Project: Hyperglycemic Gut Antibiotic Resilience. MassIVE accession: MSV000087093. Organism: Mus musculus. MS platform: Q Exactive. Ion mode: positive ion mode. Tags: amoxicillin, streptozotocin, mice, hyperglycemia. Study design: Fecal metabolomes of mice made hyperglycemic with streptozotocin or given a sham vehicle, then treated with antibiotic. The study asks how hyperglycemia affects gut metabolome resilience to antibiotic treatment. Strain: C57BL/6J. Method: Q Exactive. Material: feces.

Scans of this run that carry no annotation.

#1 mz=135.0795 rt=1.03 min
135.0795	48
94.0528	83
93.0450	100
84.0320	11
68.0372	7

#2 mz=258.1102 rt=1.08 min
258.1089	27
184.0733	9
124.9999	20
104.1070	100
86.0964	17
84.0807	6
70.0652	5
60.0810	8

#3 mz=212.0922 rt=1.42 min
212.0900	100
195.0759	15
194.0804	14
194.0454	6
193.9299	5
184.0433	4
166.0981	10
166.0857	11
166.0492	6
153.0654	5
152.0704	8
136.0754	4
126.0549	80
125.0710	13
124.0759	5
120.0804	4
115.0500	5
106.0651	5
98.0601	10
87.0441	61
84.0807	5
70.0652	9

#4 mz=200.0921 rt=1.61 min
200.0896	100
182.0930	23
182.0794	64
164.0705	14
154.0973	10
154.0862	80
154.0497	16
146.9614	16
140.0704	92
138.1025	14
136.0759	79
128.9505	37
126.0916	14
122.0601	67
112.0756	20
110.0601	22
108.0810	34
94.0651	22
84.0810	13
74.0964	15
70.0653	29
55.9346	18

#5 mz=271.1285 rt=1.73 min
271.1320	61
253.1189	31
229.1189	28
225.1232	50
193.0966	10
193.0510	11
189.1031	12
183.1134	46
165.1022	100
165.0546	14
148.0765	15
138.0915	27
128.1070	17
128.0705	15
127.0390	20
109.1013	12
95.0857	20
84.0807	61
82.0651	60
81.0701	10
70.0653	28
67.0544	15

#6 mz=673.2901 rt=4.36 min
673.2887	54
548.2057	4
469.2564	3
344.1724	100
343.1644	41
285.1592	42
283.1438	4
271.1436	10
270.1363	8
269.1277	4
225.1383	11
212.1308	9
211.1226	11
180.1012	7
164.0706	12
136.0756	10
120.0807	4
86.0964	4
84.0805	4
83.0854	4
70.0652	5
55.0544	4

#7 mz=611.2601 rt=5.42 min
514.2772	29
496.2669	21
478.2564	100
460.2455	17
353.2428	17
335.2328	28
317.2225	9
243.1715	8
227.1406	11
225.1603	8
208.0609	14
199.1453	8
183.1148	9
180.0998	43
169.0998	7
168.1005	7
157.0988	9
133.0995	8
126.0205	64
119.0842	10
108.0796	7
95.0845	9

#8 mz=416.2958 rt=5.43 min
416.2952	74
302.1390	3
273.2032	8
191.1770	3
162.0199	3
137.0692	5
121.0998	5
109.1001	6
107.0842	4
95.0844	6
93.0687	4
85.0274	100
83.0845	4
81.0690	7
79.0531	4
69.0691	5
67.0535	4
60.0803	14
57.0330	3

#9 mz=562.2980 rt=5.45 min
429.2944	100
411.2838	23
393.2724	9
229.1552	7
197.1301	5
173.1303	6
171.1143	6
159.1151	10
147.1144	7
145.0996	9
143.0839	5
133.0998	14
126.0204	5
121.0998	6
119.0840	10
109.0996	5
107.0841	10
105.0686	11
95.0843	17
93.0688	9
81.0690	5
67.0536	8

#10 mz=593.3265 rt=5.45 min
593.3262	100
469.2507	9
468.2441	18
345.1765	15
344.1688	89
343.1611	48
285.1564	38
283.1414	5
271.1407	9
270.1331	8
269.1252	5
225.1359	12
212.1283	9
211.1205	15
180.1000	8
166.0846	8
164.0688	13
136.0742	12
83.0846	5
81.0689	4
65.9250	5
55.0540	5

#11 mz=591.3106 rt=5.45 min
591.3100	100
466.2276	76
465.2154	9
406.2090	5
344.1674	16
343.1612	70
333.1786	7
318.1568	5
299.1692	6
299.1358	88
283.1407	5
273.1209	6
271.1411	9
256.1177	7
240.1229	5
211.1211	14
180.1002	9
164.0689	14
136.0742	10
120.0796	5
83.0846	7
55.0539	8

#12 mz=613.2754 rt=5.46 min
516.2916	18
498.2823	41
480.2718	61
462.2614	100
337.2482	34
319.2379	20
227.1760	11
227.1405	18
213.1611	11
209.1299	24
208.0612	14
199.1458	13
185.1302	11
159.1150	13
157.0993	13
145.0995	12
133.0995	10
126.0205	75
107.0843	10
105.0687	10
95.0844	9
81.0689	11

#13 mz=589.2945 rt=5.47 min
589.2932	94
465.2188	8
464.2122	100
450.1965	9
421.2292	7
420.2224	8
404.1894	6
346.1866	15
343.1609	39
333.1790	7
332.1717	7
331.1633	6
299.1379	9
297.1199	58
269.1246	9
237.0996	8
211.1199	8
209.1049	7
180.1004	6
164.0689	11
86.0956	7
55.0538	7

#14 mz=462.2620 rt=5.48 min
462.2610	100
337.2479	55
319.2386	28
227.1406	18
213.1615	14
209.1304	23
208.0616	16
199.1460	14
185.1300	15
159.1148	18
157.0993	17
133.0997	15
126.0205	88
119.0842	19
107.0843	17
105.0686	23
95.0845	16
93.0688	16
91.0531	14
85.0273	13
81.0690	21
55.0538	13

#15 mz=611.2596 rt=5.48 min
514.2770	26
496.2670	22
478.2560	100
460.2452	17
353.2431	19
335.2326	26
294.1860	14
293.1833	15
292.1715	10
291.1669	10
208.0613	13
180.0998	19
169.1024	14
168.1003	23
167.0878	18
166.0843	44
150.0895	16
149.0774	9
148.0740	22
126.0205	67
119.0843	9
108.0794	19

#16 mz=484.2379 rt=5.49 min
484.2392	18
360.1617	3
359.2013	3
359.1553	100
345.1398	14
299.1359	5
285.1197	12
284.1123	4
271.1045	4
241.1302	4
227.1151	5
226.1082	3
124.0378	3
105.0689	4
95.0844	4
93.0688	4
91.0532	3
83.0848	3
81.0690	6
67.0535	3
55.0538	4

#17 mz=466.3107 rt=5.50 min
466.3106	77
407.2367	6
305.2072	11
144.0997	4
123.0425	59
95.0842	4
85.0274	100
81.0687	3
60.0802	15
57.0331	4

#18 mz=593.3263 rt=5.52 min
593.3255	84
469.2509	8
468.2438	16
345.1765	7
344.1684	100
343.1608	52
285.1562	39
283.1399	6
271.1411	11
270.1326	8
269.1252	5
225.1357	11
212.1280	10
211.1204	15
180.0998	8
164.0687	11
136.0741	13
124.0743	3
121.0872	4
83.0845	5
65.9250	4
55.0539	4

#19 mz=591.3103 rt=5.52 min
591.3105	91
467.2338	6
466.2277	59
344.1678	11
343.1608	100
299.1697	5
299.1354	64
273.1205	5
271.1400	6
269.1261	5
256.1176	6
240.1209	4
239.1153	4
225.1368	6
211.1204	13
180.0998	9
164.0686	20
136.0740	17
108.0796	6
83.0846	5
81.0689	5
55.0539	6

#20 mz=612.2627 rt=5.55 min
515.2807	28
514.2759	23
498.2813	12
497.2677	13
480.2702	17
479.2601	64
478.2563	54
462.2608	24
461.2487	18
460.2476	16
336.2362	26
335.2327	26
227.1403	15
209.1296	14
208.0617	19
183.1148	11
159.1150	13
157.0992	15
126.0205	100
119.0842	14
95.0846	11
93.0689	12

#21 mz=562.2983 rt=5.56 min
482.3416	85
429.2943	100
411.2830	28
393.2754	11
269.1879	5
253.1922	6
225.1617	5
211.1454	6
197.1297	5
173.1304	7
171.1150	7
159.1145	10
157.0994	9
147.1152	7
145.0997	15
133.0995	8
119.0839	10
107.0843	7
105.0686	7
95.0845	17
93.0689	8
81.0690	9

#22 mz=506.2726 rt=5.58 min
373.2687	77
355.2586	100
227.1758	5
213.1609	11
199.1451	7
185.1302	5
171.1151	5
161.1300	5
159.1151	13
157.0991	7
147.1154	6
145.0996	10
133.0998	9
131.0840	7
119.0842	12
109.0998	5
107.0844	11
105.0685	14
95.0844	11
93.0689	7
81.0689	9
79.0533	5

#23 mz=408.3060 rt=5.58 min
373.2686	48
355.2585	100
337.2481	5
227.1766	5
213.1609	9
199.1457	7
185.1298	6
171.1149	6
159.1152	12
157.0993	6
147.1151	7
145.0995	12
133.0996	10
131.0840	7
121.0997	5
119.0842	14
109.0999	5
107.0843	11
105.0687	13
95.0844	10
93.0688	10
81.0689	11

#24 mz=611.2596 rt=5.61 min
531.3046	11
514.2772	53
496.2671	26
478.2565	100
460.2457	40
353.2443	10
335.2325	49
317.2231	16
253.1551	9
235.1458	16
227.1404	17
225.1609	10
209.1305	14
208.0614	22
199.1456	9
197.1304	9
185.1306	11
183.1149	11
157.0993	13
145.0996	9
126.0206	86
95.0845	9

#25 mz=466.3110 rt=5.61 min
466.3108	85
407.2380	4
305.2077	13
253.1514	4
225.1570	5
209.1261	6
181.1316	4
144.1004	5
123.0426	57
86.0954	7
85.0274	100
81.0691	3
60.0803	17
57.0331	5

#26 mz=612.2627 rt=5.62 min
531.3041	10
515.2810	37
514.2778	31
497.2680	16
496.2653	11
479.2592	68
478.2563	63
462.2623	15
461.2492	27
460.2455	21
336.2358	31
335.2322	37
318.2256	10
317.2230	11
227.1404	14
209.1301	12
208.0613	24
197.1302	10
183.1149	13
157.0991	14
126.0205	100
119.0843	11

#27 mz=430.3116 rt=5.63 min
430.3108	69
287.2180	8
144.1003	4
95.0844	4
85.0274	100
83.0846	3
81.0690	4
69.0691	3
60.0803	13

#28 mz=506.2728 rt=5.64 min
373.2689	80
355.2585	100
337.2489	5
213.1605	10
199.1456	6
185.1301	6
171.1149	6
159.1148	13
157.0996	5
147.1154	8
145.0996	12
133.0998	12
131.0842	7
121.0999	6
119.0843	13
107.0843	12
105.0688	12
95.0845	11
93.0690	10
81.0690	10
79.0533	7
67.0535	6

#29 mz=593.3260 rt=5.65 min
593.3257	100
469.2504	10
468.2433	21
345.1769	15
344.1685	98
343.1610	45
301.1502	6
285.1564	36
271.1410	8
270.1332	7
225.1359	12
212.1282	9
211.1206	15
180.0997	19
166.0843	7
164.0693	9
136.0742	12
126.0902	6
126.0206	6
124.0743	6
83.0846	6
55.0538	7

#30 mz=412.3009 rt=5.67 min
359.2527	43
341.2431	100
323.2326	7
281.2235	7
213.1607	9
199.1456	6
185.1302	8
173.1306	7
171.1149	16
159.1149	9
147.1149	9
145.0993	9
133.0996	8
119.0841	10
107.0842	10
105.0687	11
95.0844	11
93.0686	11
86.0953	7
81.0689	12
79.0533	6
67.0535	8

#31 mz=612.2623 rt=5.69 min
515.2798	39
514.2775	30
497.2678	15
496.2677	12
480.2715	12
479.2601	70
478.2570	51
462.2617	28
461.2491	23
460.2438	21
336.2356	26
335.2321	33
318.2267	13
235.1454	12
227.1402	15
209.1294	16
208.0618	23
199.1460	13
180.0994	15
126.0206	100
119.0843	13
95.0842	11

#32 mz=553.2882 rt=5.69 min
553.2883	86
331.1873	6
145.0990	5
144.1006	9
133.0997	5
131.0841	9
130.0850	6
122.0254	7
119.0846	8
117.0684	8
107.0844	6
105.0686	8
95.0846	6
93.0689	11
91.0531	13
85.0274	100
84.0798	11
84.0436	5
81.0689	9
79.0533	12
67.0534	9
60.0803	11

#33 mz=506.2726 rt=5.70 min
373.2688	90
355.2585	100
213.1616	9
199.1455	7
173.1310	6
171.1149	6
159.1147	13
157.0994	8
147.1151	9
145.0996	13
143.0840	6
133.0996	10
131.0839	7
121.0998	7
119.0843	16
109.1001	6
107.0841	16
105.0688	14
95.0843	13
93.0690	12
81.0690	10
79.0533	7

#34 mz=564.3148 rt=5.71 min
431.3099	87
413.2997	100
241.1921	7
227.1771	7
225.1574	7
213.1615	9
199.1460	7
173.1303	7
171.1143	9
159.1148	15
145.0993	17
133.0995	10
131.0839	9
121.0996	9
120.0792	7
119.0842	12
107.0842	12
105.0686	13
95.0844	15
93.0688	11
86.0953	8
81.0688	15

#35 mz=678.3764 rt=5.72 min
485.3202	100
467.3104	18
439.3152	26
421.3047	16
199.1459	11
187.1457	10
185.1304	13
175.1460	22
173.1303	10
161.1311	8
159.1152	12
157.0992	9
149.0944	30
145.0995	14
135.1152	9
133.0998	9
121.1000	8
119.0842	18
109.0999	15
107.0842	13
95.0845	11
55.0539	8

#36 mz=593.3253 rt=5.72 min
593.3249	94
469.2498	11
468.2430	13
460.2473	7
345.1758	12
344.1684	100
343.1605	46
285.1565	38
283.1390	6
271.1407	7
270.1328	6
225.1358	17
212.1280	10
211.1209	15
180.0995	23
166.0843	8
164.0683	10
136.0742	11
120.0797	5
83.0846	7
81.0688	6
55.0539	8

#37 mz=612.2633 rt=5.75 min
515.2813	20
514.2777	22
480.2706	10
479.2596	41
478.2558	44
462.2603	27
461.2505	14
460.2420	13
337.2474	10
336.2365	22
335.2323	23
227.1395	15
209.1293	18
208.0614	19
199.1453	13
185.1302	11
157.0991	11
145.0995	10
126.0204	100
107.0842	11
105.0686	11
93.0687	10

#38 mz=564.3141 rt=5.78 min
431.3103	100
413.2995	99
395.2902	10
241.1928	9
213.1616	14
173.1306	9
159.1151	23
147.1152	9
145.0990	15
133.0997	14
131.0841	11
121.0997	15
119.0843	15
109.1000	10
107.0843	14
105.0688	19
95.0844	23
93.0688	15
91.0532	10
81.0688	18
79.0533	13
67.0535	9

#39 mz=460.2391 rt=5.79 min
170.1155	3
120.0794	100
116.0693	71
95.0843	3
93.0690	4
86.0955	6
85.0274	11
81.0688	4
70.0643	30

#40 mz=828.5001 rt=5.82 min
457.3171	4
337.1087	5
205.0678	5
175.0581	86
157.0477	13
145.0476	4
127.0375	22
115.0376	14
97.0273	33
85.0274	100
69.0327	6

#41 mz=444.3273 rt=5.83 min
444.3268	67
301.2330	7
144.1002	4
95.0846	6
85.0274	100
81.0689	6
69.0691	3
67.0536	4
60.0803	16
57.0694	3
57.0330	3

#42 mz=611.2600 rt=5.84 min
531.3028	10
514.2769	45
496.2686	22
478.2567	100
460.2463	33
353.2433	11
335.2328	46
317.2228	15
253.1547	9
235.1460	12
227.1409	13
211.1455	11
209.1299	10
208.0612	19
199.1459	11
185.1299	9
183.1145	9
159.1153	9
157.0999	12
145.0996	9
126.0206	76
119.0843	11

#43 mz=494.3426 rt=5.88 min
494.3415	79
435.2679	6
333.2381	10
144.1004	4
123.0426	58
104.1057	7
95.0844	3
85.0274	100
81.0688	3
60.0803	16
57.0331	4
54.9269	4

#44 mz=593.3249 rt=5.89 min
593.3251	66
468.2430	12
345.1760	9
344.1687	53
343.1613	31
303.1668	33
285.1574	19
271.1411	6
212.1279	6
211.1202	14
180.0998	100
166.0842	8
138.0899	8
136.0743	6
126.0205	6
124.0745	17
120.0788	6
96.0795	5
93.0687	5
85.0275	6
81.0690	7
79.0531	6

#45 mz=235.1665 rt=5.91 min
217.1561	16
86.0954	100
58.0646	3

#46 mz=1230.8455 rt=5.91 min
457.3616	100
439.3522	94
421.3412	28
201.1616	16
189.1614	20
177.1619	16
175.1458	16
161.1308	20
159.1149	23
149.1306	17
147.1145	23
145.0990	20
135.1153	17
133.0994	24
121.0997	25
119.0839	26
109.0999	18
107.0845	27
105.0685	20
95.0844	40
93.0687	16
81.0689	22

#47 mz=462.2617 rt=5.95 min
462.2607	100
337.2481	66
319.2374	25
227.1406	18
213.1616	15
209.1301	25
208.0618	15
199.1456	18
185.1302	14
159.1145	18
157.0993	18
145.0994	17
133.1000	15
126.0204	90
119.0840	20
107.0842	14
105.0687	24
95.0845	17
93.0690	14
91.0532	14
81.0689	21
55.0539	13

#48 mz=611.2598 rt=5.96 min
531.3018	9
514.2773	40
496.2678	21
478.2564	100
460.2443	30
353.2432	12
335.2331	40
317.2218	14
235.1457	10
227.1398	11
211.1457	8
209.1304	15
208.0605	19
199.1458	13
185.1300	9
169.0993	10
157.0995	11
145.0993	11
143.0840	9
126.0205	75
119.0842	9
95.0845	8

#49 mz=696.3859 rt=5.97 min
457.3257	100
439.3192	19
395.3228	9
205.1567	11
203.1770	13
201.1614	17
189.1616	27
187.1460	33
177.1623	11
175.1463	11
173.1302	12
161.1307	12
159.1153	11
145.0994	17
141.0169	10
133.0995	12
131.0840	10
121.0997	16
119.0842	23
109.1001	11
107.0842	15
95.0845	16

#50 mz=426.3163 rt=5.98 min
373.2689	100
355.2584	63
247.1660	7
231.1711	6
213.1609	9
211.1466	5
199.1457	7
161.1306	10
159.1151	13
147.1152	16
145.0994	13
133.0996	13
131.0839	6
121.0997	8
119.0842	14
109.0999	6
107.0844	16
105.0687	14
95.0844	11
93.0689	10
91.0532	7
81.0690	10

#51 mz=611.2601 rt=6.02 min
531.3051	12
514.2767	48
496.2654	26
478.2564	100
460.2458	28
353.2442	14
335.2328	41
317.2212	15
235.1447	10
227.1410	13
209.1301	12
208.0615	19
199.1463	13
197.1303	9
183.1149	13
171.1149	9
157.0993	10
145.0993	9
143.0842	9
133.0995	9
126.0205	74
95.0846	9

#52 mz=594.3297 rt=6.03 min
594.3273	27
478.2558	11
470.2577	8
469.2474	7
468.2424	8
345.1726	21
344.1678	41
343.1607	17
335.2310	5
304.1700	14
303.1664	40
286.1596	5
285.1553	15
181.1032	18
180.0998	100
164.0686	6
138.0897	8
136.0742	9
126.0207	11
124.0741	17
120.0795	6
55.0539	5

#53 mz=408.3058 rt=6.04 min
373.2697	44
355.2586	100
241.1926	6
213.1610	7
199.1465	6
173.1308	6
159.1155	7
157.0993	8
145.0997	12
133.0997	12
131.0839	8
121.0998	8
119.0842	15
117.0686	6
107.0842	11
105.0687	17
95.0844	11
93.0687	10
81.0689	17
79.0532	8
69.0691	6
67.0534	7

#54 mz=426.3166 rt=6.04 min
373.2690	83
355.2587	100
337.2488	7
247.1655	7
213.1611	10
199.1457	8
185.1297	6
161.1302	9
159.1148	11
157.0996	7
147.1150	12
145.0996	13
133.0996	14
131.0839	8
121.0999	7
119.0842	14
109.1000	7
107.0843	15
105.0686	13
95.0845	12
93.0689	9
81.0690	11

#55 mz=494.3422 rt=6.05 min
494.3421	78
435.2694	5
333.2386	12
163.0734	3
144.1003	4
123.0427	64
109.1001	3
95.0846	4
93.0689	3
85.0274	100
81.0690	4
69.0690	5
67.0536	4
60.0803	16
57.0331	5
54.9267	3

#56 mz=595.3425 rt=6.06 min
305.1824	5
303.1667	29
180.0998	100
138.0898	6
124.0743	11
120.0793	4

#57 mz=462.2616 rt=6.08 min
462.2607	100
337.2482	58
319.2375	21
227.1404	17
213.1610	13
209.1300	26
208.0613	14
199.1459	18
185.1302	13
159.1151	17
157.0989	17
145.0996	14
143.0837	14
133.0999	15
131.0840	14
126.0205	92
119.0843	17
107.0843	16
105.0687	21
95.0844	17
93.0687	18
81.0690	18

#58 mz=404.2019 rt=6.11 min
267.1194	4
147.0632	4
129.0531	6
121.0634	39
111.0426	3
105.0687	100
93.0688	18
91.0531	4
85.0272	4
83.0481	5
79.0533	4
69.0327	14

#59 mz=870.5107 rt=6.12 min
379.1187	4
205.0683	48
187.0580	14
175.0581	60
169.0473	5
157.0476	10
145.0476	9
127.0375	48
115.0377	11
109.0272	42
99.0429	8
97.0273	40
85.0274	100
81.0326	9
69.0328	19
53.0383	4

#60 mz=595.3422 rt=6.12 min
305.1815	5
303.1667	27
180.0998	100
138.0898	6
124.0742	10
120.0794	3

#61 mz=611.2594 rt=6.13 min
531.3053	14
514.2774	47
496.2665	21
478.2565	100
460.2446	34
353.2432	18
335.2325	50
317.2229	12
253.1548	10
235.1458	14
227.1412	16
209.1300	9
208.0614	18
199.1460	13
197.1302	10
183.1147	12
180.0999	10
169.0990	10
157.0987	13
126.0205	74
119.0843	8
95.0844	10

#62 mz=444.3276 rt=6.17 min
444.3335	7
287.2247	4
144.1004	3
95.0845	3
85.0274	100
81.0688	3
69.0691	4
60.0803	12
57.0331	3

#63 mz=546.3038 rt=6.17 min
413.3004	100
395.2883	24
377.2804	9
269.1881	7
229.1561	8
185.1302	7
183.1138	7
173.1308	7
159.1147	8
157.0992	11
145.0992	7
133.0997	9
131.0842	7
121.1002	9
119.0841	9
109.0998	9
107.0843	14
105.0686	11
95.0846	13
93.0689	10
81.0690	9
69.0691	8
